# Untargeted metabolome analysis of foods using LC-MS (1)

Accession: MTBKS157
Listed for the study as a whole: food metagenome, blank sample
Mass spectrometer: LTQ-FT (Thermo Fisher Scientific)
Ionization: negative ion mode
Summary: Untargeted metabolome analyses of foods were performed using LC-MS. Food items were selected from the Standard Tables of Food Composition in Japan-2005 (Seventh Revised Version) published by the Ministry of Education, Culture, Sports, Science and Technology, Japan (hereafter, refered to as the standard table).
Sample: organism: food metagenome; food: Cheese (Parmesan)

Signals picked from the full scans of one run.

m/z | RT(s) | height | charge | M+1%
502.918 | 606 | 2.5e4 | - | -
972.752 | 606 | 2.1e4 | 2 | 59
812.761 | 606 | 2.0e4 | - | -
422.888 | 606 | 2.0e4 | - | -
1044.718 | 606 | 1.7e4 | 1 | 70
728.811 | 606 | 1.6e4 | 2 | 54
841.792 | 606 | 1.4e4 | 2 | 105
1008.736 | 606 | 1.3e4 | 1 | 63
880.775 | 606 | 1.1e4 | - | -
650.816 | 608 | 4.7e4 | 1 | 20
1052.709 | 608 | 3.7e4 | 1 | 55
1020.753 | 608 | 2.9e4 | - | -
1166.690 | 608 | 2.5e4 | - | -
780.807 | 608 | 1.9e4 | - | -
914.762 | 608 | 1.8e4 | 1 | 91
666.826 | 608 | 1.7e4 | - | -
1168.690 | 608 | 1.7e4 | - | -
727.811 | 608 | 1.7e4 | - | -
916.262 | 608 | 1.5e4 | 2 | 69
1280.671 | 608 | 1.5e4 | 1 | 77
719.823 | 608 | 1.5e4 | 2 | 102
793.292 | 608 | 1.4e4 | - | -
1150.712 | 608 | 1.4e4 | - | -
938.727 | 609 | 5.3e4 | 1 | 32
824.746 | 609 | 4.9e4 | - | -
1036.731 | 609 | 4.6e4 | - | -
552.846 | 609 | 3.3e4 | - | -
862.799 | 609 | 2.1e4 | - | -
520.858 | 609 | 2.0e4 | - | -
785.802 | 609 | 1.7e4 | - | -
850.283 | 609 | 1.6e4 | 2 | 97
795.789 | 609 | 1.6e4 | - | -
964.264 | 609 | 1.3e4 | - | -
733.842 | 609 | 1.3e4 | - | -
857.771 | 609 | 1.3e4 | 1 | 87
1102.710 | 609 | 1.2e4 | - | -
419.895 | 611 | 4.8e4 | - | -
784.802 | 611 | 2.0e4 | - | -
965.762 | 611 | 1.5e4 | - | -
424.959 | 611 | 1.3e4 | - | -
981.241 | 611 | 1.3e4 | - | -
735.800 | 611 | 1.2e4 | 1 | 76
680.807 | 613 | 3.4e4 | - | -
424.954 | 613 | 2.2e4 | - | -
289.940 | 613 | 1.9e4 | - | -
1381.046 | 613 | 1.7e4 | - | -
438.865 | 613 | 1.6e4 | - | -
1104.849 | 613 | 1.3e4 | - | -
992.759 | 613 | 1.1e4 | - | -
682.803 | 615 | 2.0e4 | - | -
596.979 | 615 | 1.8e4 | - | -
920.707 | 615 | 1.3e4 | - | -
786.302 | 615 | 1.1e4 | - | -
690.552 | 617 | 3.4e4 | - | -
399.046 | 617 | 3.2e4 | - | -
789.201 | 617 | 2.6e4 | - | -
726.937 | 617 | 2.1e4 | - | -
1381.071 | 617 | 2.0e4 | - | -
482.999 | 617 | 1.8e4 | - | -
612.957 | 617 | 1.6e4 | - | -
920.729 | 617 | 1.4e4 | - | -
405.014 | 619 | 3.4e4 | - | -
1136.833 | 619 | 1.7e4 | 1 | 60
876.914 | 621 | 5.5e4 | 1 | 64
1022.850 | 621 | 4.6e4 | 1 | 53
1006.873 | 621 | 3.6e4 | 1 | 70
1038.829 | 621 | 3.2e4 | 1 | 45
174.956 | 621 | 1.8e4 | - | -
848.920 | 621 | 1.5e4 | - | -
990.895 | 621 | 1.4e4 | 1 | 92
978.878 | 621 | 1.4e4 | - | -
460.357 | 621 | 1.4e4 | - | -
849.921 | 621 | 1.4e4 | - | -
158.978 | 621 | 1.2e4 | - | -
1152.810 | 621 | 1.2e4 | 1 | 68
1122.855 | 621 | 1.1e4 | - | -
746.956 | 623 | 6.5e4 | 1 | 44
734.938 | 623 | 3.4e4 | 1 | 24
1138.929 | 623 | 2.7e4 | - | -
924.847 | 623 | 2.4e4 | - | -
718.961 | 623 | 2.3e4 | 1 | 52
174.956 | 623 | 2.1e4 | - | -
1090.995 | 623 | 2.0e4 | 1 | 68
730.978 | 623 | 1.7e4 | - | -
1236.934 | 623 | 1.4e4 | 1 | 83
860.937 | 623 | 1.4e4 | 1 | 67
732.975 | 623 | 1.2e4 | - | -
750.916 | 623 | 1.1e4 | - | -
992.993 | 625 | 6.1e4 | 1 | 52
794.888 | 625 | 4.5e4 | - | -
1122.950 | 625 | 3.1e4 | 1 | 81
1106.972 | 625 | 2.8e4 | 1 | 72
487.040 | 625 | 2.5e4 | 1 | 37
1024.947 | 625 | 1.6e4 | - | -
652.945 | 625 | 1.5e4 | - | -
819.061 | 625 | 1.3e4 | - | -
601.020 | 625 | 1.2e4 | - | -
961.037 | 625 | 1.2e4 | - | -
864.896 | 625 | 1.2e4 | - | -
949.020 | 625 | 1.2e4 | - | -
847.057 | 626 | 5.8e4 | 1 | 58
1008.970 | 626 | 5.3e4 | 1 | 34
1093.093 | 626 | 4.7e4 | 1 | 54
977.015 | 626 | 3.7e4 | 1 | 66
690.527 | 626 | 3.4e4 | - | -
894.989 | 626 | 3.0e4 | - | -
1109.070 | 626 | 2.9e4 | 1 | 53
1223.052 | 626 | 2.6e4 | 1 | 57
789.170 | 626 | 2.5e4 | - | -
552.417 | 626 | 2.5e4 | - | -
1207.075 | 626 | 1.7e4 | 1 | 88
1239.030 | 626 | 1.7e4 | - | -
1191.097 | 626 | 1.6e4 | - | -
831.078 | 626 | 1.6e4 | 1 | 69
460.350 | 626 | 1.6e4 | - | -
920.684 | 626 | 1.5e4 | - | -
1049.121 | 626 | 1.4e4 | - | -
947.156 | 628 | 5.5e4 | 1 | 58
613.794 | 628 | 3.6e4 | - | -
690.516 | 628 | 3.5e4 | - | -
519.996 | 628 | 2.7e4 | - | -
1323.151 | 628 | 2.5e4 | - | -
1177.216 | 628 | 2.3e4 | 1 | 65
1077.116 | 628 | 2.2e4 | 1 | 79
995.089 | 628 | 2.0e4 | - | -
1307.175 | 628 | 1.9e4 | - | -
931.179 | 628 | 1.5e4 | 1 | 81
1291.197 | 628 | 1.3e4 | 1 | 67
865.131 | 630 | 5.4e4 | 1 | 30
1047.257 | 630 | 4.8e4 | 1 | 69
1193.194 | 630 | 3.7e4 | 1 | 62
1309.272 | 630 | 2.2e4 | 1 | 73
1095.190 | 630 | 2.0e4 | - | -
1209.172 | 630 | 1.9e4 | - | -
1309.176 | 630 | 1.3e4 | - | -
1277.316 | 630 | 1.2e4 | 1 | 112
1079.212 | 632 | 5.8e4 | 1 | 45
587.140 | 632 | 3.6e4 | 1 | 43
1293.295 | 632 | 2.4e4 | 1 | 85
1378.417 | 632 | 1.9e4 | - | -
1031.280 | 632 | 1.5e4 | 1 | 74
837.168 | 632 | 1.1e4 | - | -
1179.313 | 633 | 5.6e4 | 1 | 57
1163.336 | 633 | 5.5e4 | 1 | 78
687.239 | 633 | 4.3e4 | 1 | 55
1147.359 | 633 | 4.0e4 | 1 | 69
506.118 | 633 | 3.5e4 | - | -
490.138 | 633 | 2.5e4 | - | -
390.037 | 633 | 2.0e4 | - | -
1132.383 | 633 | 1.7e4 | - | -
623.087 | 633 | 1.5e4 | - | -
231.084 | 633 | 1.3e4 | - | -
1065.333 | 635 | 5.8e4 | 1 | 41
917.298 | 635 | 5.7e4 | 1 | 69
1279.413 | 635 | 4.3e4 | 1 | 63
1263.436 | 635 | 4.3e4 | 1 | 95
474.160 | 635 | 2.3e4 | - | -
1295.391 | 635 | 2.2e4 | - | -
1195.291 | 635 | 1.8e4 | - | -
723.187 | 635 | 1.7e4 | - | -
1017.399 | 637 | 6.6e4 | 1 | 70
1165.433 | 637 | 4.3e4 | 1 | 47
787.340 | 637 | 4.2e4 | 1 | 63
1117.500 | 637 | 4.1e4 | 1 | 58
1379.516 | 637 | 3.9e4 | 1 | 74
1247.460 | 637 | 3.3e4 | 1 | 89
360.180 | 637 | 3.0e4 | - | -
536.226 | 637 | 2.8e4 | - | -
490.221 | 637 | 2.0e4 | - | -
1347.558 | 637 | 2.0e4 | 1 | 110
823.287 | 637 | 1.4e4 | - | -
1332.583 | 637 | 1.3e4 | - | -
1217.600 | 637 | 1.2e4 | - | -
1249.557 | 638 | 6.1e4 | 1 | 74
1363.538 | 638 | 4.0e4 | 1 | 93
1017.241 | 638 | 3.6e4 | 1 | 38
1233.579 | 638 | 3.4e4 | 1 | 85
887.440 | 638 | 3.1e4 | 1 | 72
1003.519 | 638 | 2.9e4 | 1 | 71
1265.533 | 638 | 2.0e4 | 1 | 57
261.076 | 638 | 1.9e4 | - | -
671.104 | 638 | 1.8e4 | - | -
1463.636 | 638 | 1.7e4 | 1 | 73
406.018 | 638 | 1.5e4 | - | -
424.934 | 638 | 1.4e4 | - | -
231.084 | 638 | 1.2e4 | - | -
1019.496 | 640 | 6.6e4 | 1 | 41
705.314 | 640 | 6.3e4 | 1 | 29
636.326 | 640 | 5.9e4 | 1 | 26
1117.342 | 640 | 5.2e4 | 1 | 56
673.359 | 640 | 5.1e4 | 1 | 49
613.816 | 640 | 5.1e4 | - | -
1101.364 | 640 | 4.4e4 | 1 | 61
459.279 | 640 | 3.7e4 | - | -
1035.474 | 640 | 3.1e4 | - | -
1001.264 | 640 | 2.9e4 | 1 | 39
687.082 | 640 | 2.6e4 | - | -
1286.591 | 640 | 1.4e4 | 1 | 73
828.260 | 640 | 1.4e4 | - | -
368.290 | 640 | 1.3e4 | - | -
489.130 | 640 | 1.3e4 | - | -
1033.220 | 640 | 1.3e4 | - | -
1052.355 | 640 | 1.2e4 | - | -
771.204 | 642 | 6.1e4 | 1 | 44
1301.566 | 642 | 5.9e4 | 1 | 70
1217.443 | 642 | 5.2e4 | 1 | 63
1201.465 | 642 | 5.2e4 | 1 | 73
1233.422 | 642 | 2.2e4 | 1 | 47
1171.609 | 642 | 2.2e4 | - | -
1133.321 | 642 | 2.0e4 | - | -
1185.487 | 642 | 1.5e4 | 1 | 99
598.201 | 642 | 1.3e4 | - | -
703.060 | 642 | 1.3e4 | - | -
955.429 | 642 | 1.2e4 | - | -
1120.502 | 642 | 1.1e4 | - | -
741.346 | 643 | 6.5e4 | 1 | 50
1317.544 | 643 | 6.1e4 | 1 | 61
1071.507 | 643 | 5.6e4 | 1 | 68
803.160 | 643 | 5.3e4 | 1 | 22
1187.584 | 643 | 4.0e4 | 1 | 63
1285.431 | 643 | 3.2e4 | 1 | 38
552.425 | 643 | 2.7e4 | - | -
394.589 | 643 | 2.2e4 | - | -
424.940 | 643 | 2.1e4 | - | -
1269.453 | 643 | 2.1e4 | - | -
457.024 | 643 | 1.9e4 | - | -
1271.550 | 643 | 1.7e4 | - | -
260.079 | 643 | 1.7e4 | - | -
1085.387 | 643 | 1.6e4 | - | -
473.002 | 643 | 1.6e4 | - | -
1333.520 | 643 | 1.5e4 | - | -
1169.353 | 643 | 1.4e4 | - | -
873.402 | 645 | 5.9e4 | 1 | 38
1039.394 | 645 | 5.6e4 | 1 | 51
1171.450 | 645 | 4.9e4 | 1 | 41
939.293 | 645 | 4.8e4 | 1 | 51
1139.495 | 645 | 4.8e4 | 1 | 62
1255.574 | 645 | 4.1e4 | 1 | 72
541.146 | 645 | 3.5e4 | - | -
1369.554 | 645 | 2.8e4 | 1 | 70
841.446 | 645 | 2.7e4 | - | -
839.192 | 645 | 2.5e4 | - | -
1385.530 | 645 | 2.5e4 | - | -
1239.595 | 645 | 2.4e4 | 1 | 68
1203.563 | 645 | 2.3e4 | - | -
857.425 | 647 | 6.6e4 | 1 | 46
809.334 | 647 | 6.0e4 | 1 | 49
1071.350 | 647 | 5.7e4 | 1 | 36
971.248 | 647 | 5.2e4 | 1 | 33
333.059 | 647 | 4.2e4 | - | -
609.134 | 647 | 3.9e4 | - | -
1025.512 | 647 | 3.5e4 | 1 | 42
1023.258 | 647 | 3.4e4 | 1 | 45
909.435 | 647 | 3.2e4 | 1 | 50
855.171 | 647 | 3.1e4 | 1 | 38
627.366 | 647 | 2.4e4 | - | -
871.147 | 647 | 2.2e4 | - | -
1007.280 | 647 | 2.2e4 | - | -
525.012 | 647 | 2.0e4 | - | -
343.044 | 649 | 6.7e4 | - | -
709.233 | 649 | 5.6e4 | 1 | 50
1223.460 | 649 | 4.0e4 | 1 | 43
1323.560 | 649 | 4.0e4 | 1 | 55
977.423 | 649 | 3.8e4 | 1 | 42
877.322 | 649 | 3.5e4 | 1 | 52
777.221 | 649 | 3.5e4 | 1 | 48
1123.360 | 649 | 2.9e4 | 1 | 62
1041.490 | 649 | 2.8e4 | - | -
1107.381 | 649 | 2.8e4 | 1 | 71
1207.482 | 649 | 2.6e4 | 1 | 71
1239.438 | 649 | 2.3e4 | - | -
1307.583 | 649 | 2.2e4 | 1 | 98
497.151 | 649 | 1.8e4 | - | -
1191.345 | 649 | 1.8e4 | - | -
923.158 | 649 | 1.6e4 | - | -
1039.235 | 649 | 1.5e4 | - | -
436.130 | 649 | 1.3e4 | - | -
961.287 | 651 | 5.9e4 | 1 | 48
695.353 | 651 | 5.1e4 | 1 | 29
1093.500 | 651 | 5.0e4 | 1 | 64
693.099 | 651 | 3.5e4 | - | -
307.151 | 651 | 2.9e4 | - | -
709.076 | 651 | 2.6e4 | - | -
1261.590 | 651 | 2.5e4 | - | -
1339.537 | 651 | 2.3e4 | - | -
1139.338 | 651 | 2.1e4 | - | -
1291.448 | 651 | 2.0e4 | - | -
475.257 | 651 | 2.0e4 | - | -
1193.600 | 651 | 1.9e4 | - | -
643.343 | 651 | 1.9e4 | - | -
777.064 | 651 | 1.4e4 | - | -
977.266 | 653 | 6.7e4 | 1 | 30
1077.367 | 653 | 6.3e4 | 1 | 41
463.041 | 653 | 5.2e4 | - | -
1109.478 | 653 | 5.0e4 | 1 | 42
395.054 | 653 | 5.0e4 | - | -
1161.489 | 653 | 4.5e4 | 1 | 62
861.187 | 653 | 4.2e4 | 1 | 32
1177.467 | 653 | 3.6e4 | 1 | 44
877.164 | 653 | 3.5e4 | - | -
1229.477 | 653 | 3.4e4 | - | -
879.419 | 653 | 3.4e4 | - | -
931.429 | 653 | 3.0e4 | - | -
1245.456 | 653 | 2.7e4 | - | -
1099.518 | 653 | 2.0e4 | - | -
1277.564 | 653 | 1.9e4 | - | -
761.086 | 653 | 1.8e4 | - | -
1329.578 | 653 | 1.8e4 | - | -
947.407 | 655 | 6.8e4 | 1 | 34
631.128 | 655 | 6.2e4 | 1 | 26
479.019 | 655 | 5.6e4 | - | -
411.031 | 655 | 5.4e4 | - | -
547.006 | 655 | 4.0e4 | - | -
999.417 | 655 | 3.3e4 | 1 | 34
1029.275 | 655 | 3.2e4 | - | -
1145.356 | 655 | 3.1e4 | 1 | 37
1129.377 | 655 | 3.0e4 | - | -
531.029 | 655 | 2.3e4 | - | -
1313.442 | 655 | 2.3e4 | - | -
1297.466 | 655 | 2.1e4 | - | -
1197.363 | 655 | 2.1e4 | - | -
863.442 | 655 | 2.0e4 | - | -
929.174 | 655 | 2.0e4 | - | -
1045.410 | 655 | 1.9e4 | - | -
572.105 | 655 | 1.5e4 | - | -
1345.558 | 655 | 1.5e4 | - | -
599.016 | 655 | 1.3e4 | - | -
883.181 | 656 | 6.4e4 | - | -
213.085 | 656 | 4.8e4 | - | -
699.116 | 656 | 4.7e4 | - | -
867.204 | 656 | 4.7e4 | 1 | 44
1183.484 | 656 | 4.3e4 | 1 | 41
1251.474 | 656 | 4.0e4 | - | -
967.305 | 656 | 3.9e4 | 1 | 42
1151.372 | 656 | 3.8e4 | 1 | 39
1115.495 | 656 | 3.3e4 | - | -
688.182 | 656 | 3.2e4 | - | -
1067.405 | 656 | 3.1e4 | 1 | 64
620.195 | 656 | 3.0e4 | - | -
788.282 | 656 | 2.2e4 | - | -
672.205 | 656 | 2.1e4 | - | -
924.258 | 656 | 1.7e4 | - | -
945.311 | 656 | 1.6e4 | - | -
1167.507 | 656 | 1.4e4 | - | -
281.073 | 658 | 6.4e4 | - | -
381.173 | 658 | 4.2e4 | - | -
951.169 | 658 | 4.2e4 | 1 | 26
953.424 | 658 | 3.9e4 | - | -
549.261 | 658 | 3.8e4 | - | -
756.169 | 658 | 3.7e4 | - | -
614.993 | 658 | 3.5e4 | - | -
1051.270 | 658 | 3.4e4 | - | -
313.186 | 658 | 3.2e4 | - | -
1203.381 | 658 | 3.1e4 | - | -
935.191 | 658 | 3.0e4 | - | -
1189.501 | 658 | 2.7e4 | - | -
717.348 | 658 | 2.6e4 | - | -
1319.459 | 658 | 2.5e4 | - | -
1035.292 | 658 | 2.5e4 | - | -
331.113 | 658 | 2.5e4 | - | -
856.270 | 658 | 2.3e4 | - | -
851.069 | 658 | 2.3e4 | - | -
588.083 | 658 | 2.3e4 | - | -
824.157 | 658 | 2.2e4 | - | -
1219.359 | 658 | 1.9e4 | - | -
154.062 | 658 | 1.8e4 | - | -
313.031 | 658 | 1.6e4 | - | -
835.090 | 658 | 1.5e4 | - | -
885.436 | 658 | 1.2e4 | - | -
1157.389 | 660 | 5.9e4 | - | -
694.199 | 660 | 5.3e4 | - | -
526.112 | 660 | 5.3e4 | - | -
998.264 | 660 | 5.2e4 | - | -
930.275 | 660 | 5.1e4 | - | -
783.080 | 660 | 5.1e4 | - | -
1125.274 | 660 | 5.0e4 | - | -
213.086 | 660 | 4.8e4 | - | -
1257.490 | 660 | 4.1e4 | - | -
862.288 | 660 | 3.7e4 | - | -
1381.043 | 660 | 3.6e4 | - | -
1030.376 | 660 | 3.4e4 | - | -
1225.373 | 660 | 3.3e4 | - | -
245.043 | 660 | 3.2e4 | - | -
626.212 | 660 | 2.9e4 | - | -
685.080 | 660 | 2.9e4 | - | -
458.125 | 660 | 2.9e4 | - | -
992.246 | 660 | 2.4e4 | - | -
1019.156 | 660 | 2.4e4 | - | -
767.103 | 660 | 2.3e4 | - | -
1104.843 | 660 | 2.1e4 | - | -
1103.279 | 660 | 2.0e4 | - | -
656.069 | 660 | 1.8e4 | - | -
316.948 | 662 | 6.7e4 | - | -
756.985 | 662 | 6.1e4 | - | -
452.923 | 662 | 5.0e4 | - | -
925.074 | 662 | 4.9e4 | - | -
493.999 | 662 | 4.9e4 | - | -
384.935 | 662 | 4.7e4 | - | -
798.062 | 662 | 4.6e4 | - | -
248.961 | 662 | 4.2e4 | - | -
